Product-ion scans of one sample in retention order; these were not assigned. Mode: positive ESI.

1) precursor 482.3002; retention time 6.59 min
33-100%: 308.2984,482.2976. 8-33%: 309.2999,333.2409,446.2859,446.7892. 0-8%: 109.1054,117.0984,184.0745,230.1208,307.2835,339.2979,464.2832,479.2821.

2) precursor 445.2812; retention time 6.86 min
33-100%: 445.2803. 8-33%: 109.1056,149.0999,149.1366,151.0800,159.1227,165.0921,181.0816,189.1289,201.0988,230.1181,259.1405,409.2714,425.3467.

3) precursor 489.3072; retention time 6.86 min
33-100%: 487.3769,489.3071. 0-8%: 121.1040,147.1204,165.0958,201.1005,355.2165,375.1972,453.3012,453.7934,486.3163,486.3608,487.3025.

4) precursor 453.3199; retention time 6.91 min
33-100%: 453.3166. 8-33%: 115.0409,137.0634. 0-8%: 95.0908,123.0490,149.1364,193.1618,266.0357,313.2752,337.2099,351.1867,357.2845,361.2755,450.3612.

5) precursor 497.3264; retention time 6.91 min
33-100%: 184.0767,497.3257. 8-33%: 104.1126,495.3083. 0-8%: 86.1011,125.0037,185.0790,258.1143,313.2751,478.3291.

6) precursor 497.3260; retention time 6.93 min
33-100%: 184.0772,497.3251. 8-33%: 104.1116,495.3450. 0-8%: 86.1014,125.0057,185.0797,258.1137,313.2746,478.3284,495.3092.

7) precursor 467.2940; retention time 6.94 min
33-100%: 465.2963,467.2932. 8-33%: 149.0997,315.2330. 0-8%: 121.1052,123.0474,189.1312,194.1096,292.3005,293.3036,337.2094,355.2156,411.3310,438.2976.

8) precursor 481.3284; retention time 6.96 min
33-100%: 481.3300. 8-33%: 317.2468. 0-8%: 86.1016,104.1107,125.0059,184.0779,187.0423,224.0942,240.1034,308.3011,337.2087,355.2154,479.2750,479.3152.

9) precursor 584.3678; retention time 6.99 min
33-100%: 584.3656. 8-33%: 131.0746,548.3541,548.8565. 0-8%: 89.0663,103.0799,132.0779,133.0944,201.1011,230.1201,259.1394,549.3618,549.8682,581.4313.

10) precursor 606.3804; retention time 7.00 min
33-100%: 606.3784. 8-33%: 131.0746,570.3693,570.8691,571.3708. 0-8%: 199.0242,201.0984,230.1171,259.1415,288.1620,337.2423,571.8786,603.3637,604.3985.

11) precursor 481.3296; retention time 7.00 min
33-100%: 481.3297. 8-33%: 308.2958,317.2489,451.2775,479.3107. 0-8%: 104.1103,125.0042,165.0960,184.0757,187.0411,240.1033,337.2060,415.2534,433.2644.

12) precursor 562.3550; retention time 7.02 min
33-100%: 562.3542. 8-33%: 131.0741,526.3433,526.8448. 0-8%: 103.0803,135.1207,146.0649,161.1369,201.0963,230.1208,259.1472,491.3075,509.3091,527.3507.

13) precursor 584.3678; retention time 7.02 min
33-100%: 584.3664. 8-33%: 131.0745,548.3561,548.8561,549.3607. 0-8%: 103.0809,201.1012,214.0505,223.1366,230.1233,299.1407,551.3375,555.8728,581.4379.

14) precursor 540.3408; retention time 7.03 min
33-100%: 540.3413. 8-33%: 131.0751,504.3316,504.8338. 0-8%: 103.0812,117.0941,132.0776,201.0995,230.1205,242.2880,259.1426,505.3317,505.8317,511.8428.

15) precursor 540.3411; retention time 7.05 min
33-100%: 540.3408. 8-33%: 504.3290,504.8304. 0-8%: 103.0805,117.0958,131.0755,175.1381,194.1103,201.0986,230.1245,259.1409,485.2696,505.3322,505.8341.

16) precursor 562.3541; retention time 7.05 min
33-100%: 562.3540. 8-33%: 131.0748,526.3407,526.8462. 0-8%: 103.0808,117.0953,146.0665,163.1494,201.0996,230.1186,367.3369,463.2580,527.3452,533.3392.

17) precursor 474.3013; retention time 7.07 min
33-100%: 438.2902,474.3015. 8-33%: 165.0938,201.1004,438.7925,439.2951. 0-8%: 109.1051,131.0699,151.0778,181.0870,230.1170,427.2181,433.2703,451.2767.

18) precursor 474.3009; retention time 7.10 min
33-100%: 438.2909,474.3014. 8-33%: 438.7918,439.2922. 0-8%: 119.0917,131.0734,151.0818,161.1352,165.0947,194.1098,201.0960,259.1388,307.1617,471.3507.

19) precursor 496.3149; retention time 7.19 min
33-100%: 496.3140. 8-33%: 155.0135,184.0773. 0-8%: 98.9911,104.1126,117.0981,124.0452,173.0264,331.2140,389.2182,433.2648,451.2731,468.3114,494.3532.

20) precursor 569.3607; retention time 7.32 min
33-100%: 569.3606. 0-8%: 99.0863,117.0948,131.0770,135.1204,142.9444,165.0965,175.1367,361.1855,477.2720,533.3490,533.8506,540.3571,540.8596.

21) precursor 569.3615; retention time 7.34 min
33-100%: 569.3605. 0-8%: 103.0434,115.0810,117.0961,131.0745,165.0942,175.1394,361.1889,389.2540,419.2286,533.3525,533.8502,535.3045,540.3608.

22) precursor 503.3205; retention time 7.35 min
33-100%: 467.3112,503.3232. 8-33%: 467.8145,500.3768,501.3546. 0-8%: 131.0768,151.0814,230.1207,451.2769,459.3185,468.3239,468.8179,500.3429,501.2985.

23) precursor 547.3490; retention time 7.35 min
33-100%: 547.3477. 8-33%: 184.0769. 0-8%: 104.1108,117.0956,175.1365,375.2049,433.2442,487.2773,488.2870,505.3264,511.3319,511.8389,518.3471,518.8375.

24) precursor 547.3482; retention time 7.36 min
33-100%: 547.3480. 8-33%: 184.0782. 0-8%: 104.1116,131.0756,146.9870,375.2041,487.2797,491.2836,511.3368,511.8389,512.3422,518.3448,518.8492,523.3266.

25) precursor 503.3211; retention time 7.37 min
33-100%: 501.3552,503.3215. 8-33%: 467.3130,467.8151,500.3808. 0-8%: 165.0942,201.1052,461.2699,468.3115,468.8137,501.2588.

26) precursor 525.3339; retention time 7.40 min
33-100%: 184.0766,525.3353. 8-33%: 104.1114,341.3084. 0-8%: 86.1021,125.0044,185.0794,258.1157,331.1780,389.2220,496.3284,505.3020,506.3620.

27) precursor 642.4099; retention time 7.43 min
33-100%: 642.4064. 8-33%: 131.0751,165.0953,346.2750,469.3661,606.3979,606.9015. 0-8%: 103.0803,132.0803,339.2223,357.2325,375.2463,470.3656,607.4070.

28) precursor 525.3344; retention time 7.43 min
33-100%: 184.0770,525.3349. 8-33%: 104.1121,341.3055. 0-8%: 86.1021,125.0044,142.9443,185.0782,455.3365,496.3293,496.8319,505.3076,506.3628,523.3359.

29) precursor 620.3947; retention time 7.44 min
33-100%: 620.3956. 8-33%: 131.0754,584.3807,584.8878. 0-8%: 103.0806,259.1430,288.1565,321.2398,335.1930,353.2050,371.2155,540.0043,585.3866,618.3961.

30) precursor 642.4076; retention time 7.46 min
33-100%: 642.4091. 8-33%: 131.0749,469.3675,606.3983. 0-8%: 117.0949,165.0941,175.1385,346.2720,357.2345,369.1701,470.3680,606.9020,607.4036,613.4091.

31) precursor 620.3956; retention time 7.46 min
33-100%: 620.3951. 8-33%: 131.0752,584.3851,584.8859. 0-8%: 117.0949,165.0946,175.1373,321.2405,353.2021,354.2050,371.2126,585.3836,585.8899,617.4043.

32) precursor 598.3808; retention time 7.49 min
33-100%: 598.3818. 8-33%: 562.3729. 0-8%: 99.0847,117.0979,131.0742,175.1369,233.1782,279.2354,361.1860,477.2668,562.8738,563.3757,569.3826,569.8784.

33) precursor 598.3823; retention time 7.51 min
33-100%: 598.3816. 0-8%: 81.0374,103.0437,117.0951,131.0742,175.1381,233.1810,279.2352,361.1879,477.2629,562.3743,562.8713,569.3739,593.3470.

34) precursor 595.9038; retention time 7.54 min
33-100%: 87.0501,117.0950,131.0756,175.1355,361.1845,371.2420,389.2570,419.2206,535.3091,562.3716,569.3821,569.8725,593.3596,594.3461.

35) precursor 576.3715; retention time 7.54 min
33-100%: 576.3691. 0-8%: 103.0416,117.0969,157.1279,175.1374,233.1815,375.2016,433.2441,540.3570,540.8593,541.3594,547.3715,547.8653,573.3672.

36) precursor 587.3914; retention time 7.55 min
33-100%: 279.2339. 8-33%: 95.0907,103.0443,109.1057,117.0944,147.1222,235.2098,261.2237,280.2377,297.2448,419.2275,535.3093,567.4600,584.3556.

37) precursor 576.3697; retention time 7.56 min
33-100%: 576.3701. 0-8%: 103.0423,117.0969,131.0756,175.1371,375.2042,433.2389,491.2750,540.3586,547.3594,547.8701,548.3710,549.3234,573.3730.

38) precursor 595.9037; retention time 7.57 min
33-100%: 117.0954,175.1363,209.0999,419.2226,477.2671,569.3710,592.3950,593.3549. 8-33%: 151.0788,157.1087,255.1591,361.1863,535.3085,562.3676.

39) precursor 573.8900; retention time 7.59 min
33-100%: 117.0953,175.1407,313.1994,317.1660,375.2011,540.3619,540.8591,547.8710,549.3224,572.3438. 8-33%: 133.0900,233.1774,433.2379,491.2832.

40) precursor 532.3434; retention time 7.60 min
33-100%: 496.3334,532.3434. 8-33%: 131.0748,496.8337. 0-8%: 117.0959,389.2517,461.2570,497.3292.

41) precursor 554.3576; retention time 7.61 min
33-100%: 554.3562. 0-8%: 87.0471,117.0947,175.1338,233.1796,389.2185,518.3411,518.8456,525.3574,525.8554.

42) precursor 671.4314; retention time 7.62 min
33-100%: 671.4294. 8-33%: 131.0745,635.4178,635.9254. 0-8%: 103.0815,115.0805,117.0958,189.1154,429.2755,636.4288,667.9038,669.4036.

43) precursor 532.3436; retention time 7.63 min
33-100%: 496.3324,532.3447. 8-33%: 496.8319,497.3367. 0-8%: 117.0960,329.1977.

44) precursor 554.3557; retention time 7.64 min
33-100%: 554.3562. 0-8%: 117.0613,117.0960,131.0757,157.1089,159.1053,223.1158,389.2143,389.2543,505.2965,517.2909,525.3529,525.8519,552.2700.

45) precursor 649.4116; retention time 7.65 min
33-100%: 649.4166. 8-33%: 131.0751,613.4033,613.9056. 0-8%: 103.0807,175.1357,189.1206,614.4141,614.9200,646.3940,647.4481.

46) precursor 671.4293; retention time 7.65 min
33-100%: 671.4286. 8-33%: 131.0746. 0-8%: 103.0811,117.0943,133.0896,175.1360,230.1231,635.4178,635.9221,636.4161.

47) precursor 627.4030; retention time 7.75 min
33-100%: 627.4020. 0-8%: 103.0433,117.0952,147.0690,175.1367,303.1453,317.1826,361.1859,371.2422,419.2274,535.3123,591.3956,598.3990,598.8992.

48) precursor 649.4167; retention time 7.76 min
33-100%: 649.4150. 0-8%: 117.0952,175.1371,233.1781,313.2017,347.1696,471.3848,472.3837,579.3356,620.4134,620.9142,637.3755,647.4169,647.4526.

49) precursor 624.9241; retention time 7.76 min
33-100%: 117.0958,175.1387,622.0290. 8-33%: 87.0483,131.0753,142.9424,233.1773,361.1842,419.2260,477.2721,593.3544,598.3981,598.9108,621.4191.

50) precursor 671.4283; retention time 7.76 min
33-100%: 671.4289. 8-33%: 348.2925. 0-8%: 103.0419,117.0957,131.0741,175.1386,215.1496,235.1112,349.2917,391.1941,449.2380,623.3707,642.4304,669.3920.

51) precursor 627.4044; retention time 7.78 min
33-100%: 627.4022. 0-8%: 103.0425,117.0961,147.0691,175.1368,233.1783,313.2009,335.1975,361.1827,419.2256,447.2932,477.2731,593.3512,598.4019.

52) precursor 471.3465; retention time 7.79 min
33-100%: 471.3451. 8-33%: 321.2796. 0-8%: 147.1212.

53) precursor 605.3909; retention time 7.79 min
33-100%: 605.3901. 0-8%: 103.0437,117.0977,157.1048,165.0958,166.0963,265.0480,389.2537,491.2822,569.3739,576.3820,602.0492,602.7211,603.4114.

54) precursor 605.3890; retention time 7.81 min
33-100%: 605.3905. 0-8%: 99.0858,117.0953,165.0945,166.0999,175.1359,375.2015,389.2563,459.2449,471.3456,491.2856,576.3947,602.3885,603.4094.

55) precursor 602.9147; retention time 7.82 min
33-100%: 103.0462,117.0975,157.1085,161.0855,165.0955,175.1387,335.1884,336.2029,433.2433,542.6871,549.3220,576.3856,599.9019,601.3565.

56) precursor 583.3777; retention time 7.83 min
33-100%: 583.3786. 0-8%: 117.0970,131.0732,145.0894,175.1401,186.1289,299.1391,389.2172,487.3210,505.2974,505.3378,528.3568,554.8668,555.3719.

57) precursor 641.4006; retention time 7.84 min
33-100%: 641.4009. 8-33%: 117.0955,131.0746,605.3901,605.8917,606.3885,638.3965. 0-8%: 233.1771,317.1716,463.2580,465.3760,638.9023,639.0504,639.4070.

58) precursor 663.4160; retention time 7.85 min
33-100%: 627.3994,663.4153. 8-33%: 117.0959,131.0759,602.0642,627.9103,628.4053. 0-8%: 103.0436,115.0785,189.1196,348.2871,661.4079,661.4697.

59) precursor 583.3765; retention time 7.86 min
33-100%: 583.3770. 0-8%: 117.0579,117.0962,131.0756,145.0898,157.1091,175.1378,339.2906,389.2155,447.2643,505.2981,554.3774,554.8770,563.3384.

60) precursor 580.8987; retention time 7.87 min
33-100%: 117.0971,145.0882,175.1398,389.2160,554.3806,554.8766,563.3453,577.3912. 8-33%: 79.0710,117.0596,314.1804,447.2612,447.3022,578.3945.

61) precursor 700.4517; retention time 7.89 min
33-100%: 700.4507. 0-8%: 117.0960,131.0735,157.1266,175.1372,184.0785,186.1264,233.1767,389.2563,447.2900,505.3412,507.2792,664.4474,664.9388.

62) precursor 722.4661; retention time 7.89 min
33-100%: 722.4639. 0-8%: 103.0416,115.0798,117.0957,131.0755,175.1360,186.1259,233.1789,447.2955,493.2756,551.3061,609.3539,667.3777,686.4196.

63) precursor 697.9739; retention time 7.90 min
33-100%: 99.0863,117.0967,131.0753,157.1290,175.1352,233.1785,313.2012,333.1550,389.2503,507.2761,565.3211,623.3615,694.4532,694.9658.

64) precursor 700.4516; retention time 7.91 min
33-100%: 700.4506. 0-8%: 108.0891,117.0955,131.0736,157.1078,175.1370,333.1556,389.2521,391.1959,449.2428,565.3138,664.4437,671.4537,681.3985.

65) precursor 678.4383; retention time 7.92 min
33-100%: 678.4376. 0-8%: 103.0449,117.0954,175.1369,186.1303,233.1778,331.2155,405.2110,447.2962,463.2566,521.2912,649.4371,649.9325,676.4717.

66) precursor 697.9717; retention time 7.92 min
33-100%: 103.0443,117.0960,157.1061,175.1376,186.1280,233.1785,623.3639,671.9492,694.4697,694.9665. 8-33%: 158.0782,367.2009,681.4015,695.4661.

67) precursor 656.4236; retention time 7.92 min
33-100%: 656.4245. 0-8%: 117.0954,175.1371,233.1799,313.1940,331.2106,361.1854,389.2579,477.2696,596.0665,627.9315,651.3845,653.7178,654.3864.

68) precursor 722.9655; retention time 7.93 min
33-100%: 722.9630. 0-8%: 103.0456,117.0954,131.0762,157.1085,157.1263,166.0944,175.1364,255.1569,377.1792,435.2279,551.3156,667.3881,693.4714.

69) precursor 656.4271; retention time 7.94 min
33-100%: 656.4248. 0-8%: 103.0429,115.0815,117.0957,175.1379,233.1780,313.2041,361.1858,419.2260,447.2916,477.2711,535.3076,593.3556,651.3940.

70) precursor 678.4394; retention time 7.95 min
33-100%: 678.4373. 0-8%: 87.0497,117.0959,131.0772,175.1345,233.1779,347.1716,389.2532,447.2946,463.2485,579.3422,637.3806,649.4371,649.9326.

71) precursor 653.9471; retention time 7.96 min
33-100%: 103.0458,117.0963,175.1373,205.1101,361.1870,419.2247,593.3489,627.4264,650.4246,651.3936. 8-33%: 157.1081,233.1775,313.2004,389.2549.

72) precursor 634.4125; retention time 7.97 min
33-100%: 634.4116. 0-8%: 117.0968,175.1368,233.1779,313.2032,317.1608,337.2377,375.2017,433.2382,491.2846,549.3198,605.4296,605.9109,631.4526.

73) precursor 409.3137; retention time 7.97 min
33-100%: 151.0801. 8-33%: 113.0040,147.1212,169.0308,191.1103,203.1836,205.1248. 0-8%: 107.0899,121.1053,135.1195,152.0819,175.1561,203.1105,217.1242.

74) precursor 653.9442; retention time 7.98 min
33-100%: 117.0953,157.1088,175.1361,186.1299,233.1804,313.2057,361.1853,389.2521,477.2691,535.3054,627.4174,627.9222,650.4339,651.3991.

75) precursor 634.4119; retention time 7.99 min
33-100%: 634.4112. 0-8%: 99.0849,117.0962,175.1373,233.1747,313.1976,337.2344,375.2047,389.2551,491.2808,549.3201,605.4049,607.3692,632.4638.

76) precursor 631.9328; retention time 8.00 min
33-100%: 117.0961,175.1391,233.1769,317.1634,353.2300,375.1979,389.2492,433.2437,447.2985,491.2784,605.4069,607.3723,628.4154,629.4395.

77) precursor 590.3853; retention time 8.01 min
33-100%: 554.3709,590.3838. 8-33%: 554.8751,587.4382. 0-8%: 115.0817,117.0982,131.0764,411.3651,532.6943,555.3873,587.5424,588.4296.

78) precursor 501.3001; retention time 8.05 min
33-100%: 499.3432,501.2975. 0-8%: 481.3379,498.3644.

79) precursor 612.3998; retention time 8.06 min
33-100%: 612.3977. 8-33%: 279.2369. 0-8%: 117.0578,117.0958,175.1369,261.2220,313.2024,335.1678,389.2184,447.2596,505.3131,583.3923,583.9009,609.4065.

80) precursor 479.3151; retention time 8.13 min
33-100%: 477.3018,479.3148. 8-33%: 107.0905,109.1086,135.1217,145.1074,149.0999,163.1518,165.0949,205.1281,451.3527,453.3728. 0-8%: 163.1183.

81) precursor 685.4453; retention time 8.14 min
33-100%: 685.4457. 0-8%: 103.0443,117.0947,157.1054,157.1269,175.1369,233.1795,313.2035,331.2119,361.1869,389.2519,419.2289,535.3079,651.3981.

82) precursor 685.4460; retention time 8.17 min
33-100%: 685.4449. 0-8%: 103.0434,117.0963,157.1080,157.1267,175.1379,186.1265,233.1793,331.2134,361.1832,389.2468,477.2715,535.3052,683.5045.

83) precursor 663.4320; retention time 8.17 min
33-100%: 663.4312. 0-8%: 99.0838,103.0420,115.0805,117.0953,157.1088,175.1377,186.1277,233.1783,375.2010,389.2518,433.2393,634.4307,661.4617.

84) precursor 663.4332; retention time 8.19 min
33-100%: 663.4342. 0-8%: 103.0448,117.0959,175.1387,233.1766,313.2005,375.2006,389.2496,433.2405,491.2851,607.3713,634.9280,660.4127,661.4589.

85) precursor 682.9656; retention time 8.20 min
33-100%: 103.0429,117.0953,233.1767,679.4573,679.9622. 8-33%: 99.0850,115.0807,157.1086,175.1369,186.1295,389.2538,447.2975,477.2653,680.4475.

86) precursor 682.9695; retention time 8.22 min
33-100%: 117.0968,175.1376,679.4583,679.9559. 8-33%: 115.0799,131.0748,157.1052,361.1845,419.2271,477.2625,593.3596,651.3961,680.0917,680.4188.

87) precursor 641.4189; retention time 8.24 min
33-100%: 641.4166. 0-8%: 87.0499,117.0591,117.0955,175.1375,313.2002,389.2141,447.2974,505.2981,581.7135,612.4141,612.9153,621.3942,639.4056.

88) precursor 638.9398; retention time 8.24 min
33-100%: 99.0840,117.0953,175.1372,389.2260,447.2630,487.3247,505.3032,563.3444,581.3853,581.7190,612.4205,621.3838,635.4069,635.7562.

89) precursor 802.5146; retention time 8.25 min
33-100%: 802.5184. 8-33%: 117.0956,175.1384,233.1790,401.3439. 0-8%: 99.0855,157.1094,157.1263,186.1270,313.2005,389.2517,402.3483,711.4156,800.4892.

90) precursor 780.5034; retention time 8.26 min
33-100%: 780.5046. 0-8%: 99.0859,117.0961,131.0736,157.1091,175.1364,186.1284,233.1795,389.2585,435.2186,447.2939,505.3283,609.3443,778.8655.

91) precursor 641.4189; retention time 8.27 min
33-100%: 641.4186. 0-8%: 117.0580,117.0952,175.1359,313.1989,389.2205,389.2499,447.2645,505.2930,563.3596,582.2464,612.4103,612.9235,621.3879.

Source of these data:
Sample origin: Mus musculus
Acquired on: impact
Latitude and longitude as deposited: 32.84 N, 117.26 W
Time: day 24 post-infection
Treatment: Trypanosoma cruzi infection (CL+Luc)
Method: LC-MS C18 positive ESI, maXis Impact
Material: feces
Health: Chagas disease (infected)
Infection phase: post
Extract: 50% methanol
